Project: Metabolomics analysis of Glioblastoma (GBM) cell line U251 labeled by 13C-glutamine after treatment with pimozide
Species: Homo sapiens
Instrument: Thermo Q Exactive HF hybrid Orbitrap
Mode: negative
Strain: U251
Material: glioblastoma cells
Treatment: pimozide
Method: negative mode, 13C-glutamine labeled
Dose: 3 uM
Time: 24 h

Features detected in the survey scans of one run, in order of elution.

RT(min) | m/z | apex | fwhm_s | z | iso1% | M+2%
6.76 | 245.043 | 5.0e5 | 3 | - | - | -
6.76 | 259.894 | 3.6e5 | 3 | - | - | -
6.76 | 169.834 | 2.2e5 | 5 | - | - | -
6.76 | 72.993 | 1.9e5 | 3 | - | - | -
6.77 | 167.837 | 1.9e5 | 5 | - | - | -
6.77 | 261.892 | 7.7e5 | 4 | - | - | -
6.77 | 162.041 | 6.1e5 | 4 | - | - | -
6.77 | 263.889 | 3.8e5 | 4 | - | - | -
6.77 | 204.944 | 3.6e5 | 10 | - | - | -
6.77 | 259.875 | 3.4e5 | 4 | - | - | -
6.77 | 161.045 | 2.9e5 | 4 | - | - | -
6.77 | 383.114 | 2.1e5 | 3 | - | - | -
6.77 | 192.988 | 1.9e5 | 4 | - | - | -
6.77 | 315.093 | 1.9e5 | 3 | - | - | -
6.77 | 257.878 | 6.4e5 | 3 | - | - | -
6.77 | 293.855 | 3.4e5 | 3 | - | - | -
6.77 | 297.869 | 3.3e5 | 4 | - | - | -
6.77 | 299.866 | 3.3e5 | 4 | - | - | -
6.77 | 295.852 | 2.9e5 | 3 | - | - | -
6.77 | 505.988 | 2.4e5 | 8 | - | - | -
6.78 | 179.056 | 1.7e6 | 4 | - | - | -
6.79 | 225.061 | 1.4e6 | 3 | - | - | -
6.79 | 71.014 | 3.0e5 | 4 | - | - | -
6.79 | 113.024 | 1.9e5 | 4 | - | - | -
6.80 | 89.024 | 1.6e6 | 12 | 1 | 4 | 2
6.80 | 101.024 | 3.6e5 | 12 | - | - | -
6.80 | 98.972 | 3.2e5 | 9 | - | - | -
6.80 | 272.090 | 2.8e5 | 5 | - | - | -
6.80 | 226.083 | 2.7e5 | 2 | - | - | -
6.80 | 347.075 | 2.5e5 | 3 | - | - | -
6.80 | 190.973 | 2.2e5 | 4 | - | - | -
6.80 | 193.017 | 3.3e5 | 10 | - | - | -
6.80 | 252.994 | 2.1e5 | 3 | - | - | -
6.80 | 117.010 | 3.1e5 | 3 | - | - | -
6.80 | 72.993 | 2.0e5 | 3 | - | - | -
6.80 | 231.062 | 6.5e5 | 3 | 1 | 10 | -
6.81 | 269.031 | 3.4e5 | 3 | - | - | -
6.81 | 74.024 | 2.1e5 | 3 | - | - | -
6.81 | 118.014 | 6.4e5 | 3 | - | - | -
6.81 | 139.032 | 4.8e5 | 3 | - | - | -
